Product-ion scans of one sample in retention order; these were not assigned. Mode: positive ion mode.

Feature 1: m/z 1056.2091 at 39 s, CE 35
major | 105.9237
dominant | 105.9198	109.9385	230.2718	258.8805	264.1800	293.0886	358.1002	364.3801	471.2666	493.8289	538.2858	599.4244	681.0894	765.0160	921.0084

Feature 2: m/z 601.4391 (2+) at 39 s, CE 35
minor | 125.0211	129.2104	137.2181	141.8675	149.7571	159.8372	210.5501	355.7600	411.5576	512.6586	769.9965	1133.7350
major | 133.0857	177.1117
dominant | 173.4629

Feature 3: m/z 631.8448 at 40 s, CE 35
dominant | 133.0858	210.2229	222.2024	297.0560	387.2660	549.3503	558.6525

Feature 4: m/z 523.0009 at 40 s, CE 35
major | 80.0712	143.0367	157.8071	161.9241	207.1077	420.8247
dominant | 89.0595	133.0857	326.8942

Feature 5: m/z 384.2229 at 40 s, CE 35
major | 89.0596	158.9760	175.1328	247.7558	264.3120	311.6885	342.8099
dominant | 103.0388	117.0908

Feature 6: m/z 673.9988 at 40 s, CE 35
major | 82.9226	87.0438	87.0487	97.1008	249.1999	550.8693	640.3872
dominant | 89.0595	133.0857

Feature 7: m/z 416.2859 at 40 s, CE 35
major | 70.8992	259.9960	269.1682	367.8662
dominant | 81.9731	89.0596	133.0854	371.2278

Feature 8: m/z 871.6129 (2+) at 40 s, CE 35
minor | 142.7718	143.7031	144.6409	165.4306
major | 169.4816	316.7745	433.4574	589.1887	841.1285	871.6049
dominant | 173.4555	173.4649

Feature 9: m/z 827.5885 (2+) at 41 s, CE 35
minor | 154.4079	159.3265	160.1983	193.7792	201.9199	238.0575	244.4819	266.8557	274.2067	285.7838	458.9471	760.5248	1611.0828
major | 173.4546
dominant | 173.4637

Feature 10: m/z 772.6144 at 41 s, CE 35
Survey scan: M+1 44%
major | 87.0439	103.0388	105.9390	151.1819	171.1535	289.3252	317.2346	326.1010	338.0450	361.7439
dominant | 89.0595	133.0856

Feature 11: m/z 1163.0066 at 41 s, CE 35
dominant | 198.8061	212.7881	386.4548	405.0962	532.8432	754.2219	1131.3618

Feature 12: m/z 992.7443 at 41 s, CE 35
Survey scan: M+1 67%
dominant | 140.0073	152.0634	188.1783	209.2461	266.8793	278.1866	368.8305	376.8538	385.1515	611.9714	815.0376	901.9492	904.9697

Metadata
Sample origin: Homo sapiens
MS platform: Obitrap ID-X Tribrid
Sample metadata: method: reversed-phase C18, positive ESI, lipidomics; time: 2-10 days (fresh, pre-placement); clinical group: deceased body donor; material: tibial bone; decomposition stage: Fresh
Study: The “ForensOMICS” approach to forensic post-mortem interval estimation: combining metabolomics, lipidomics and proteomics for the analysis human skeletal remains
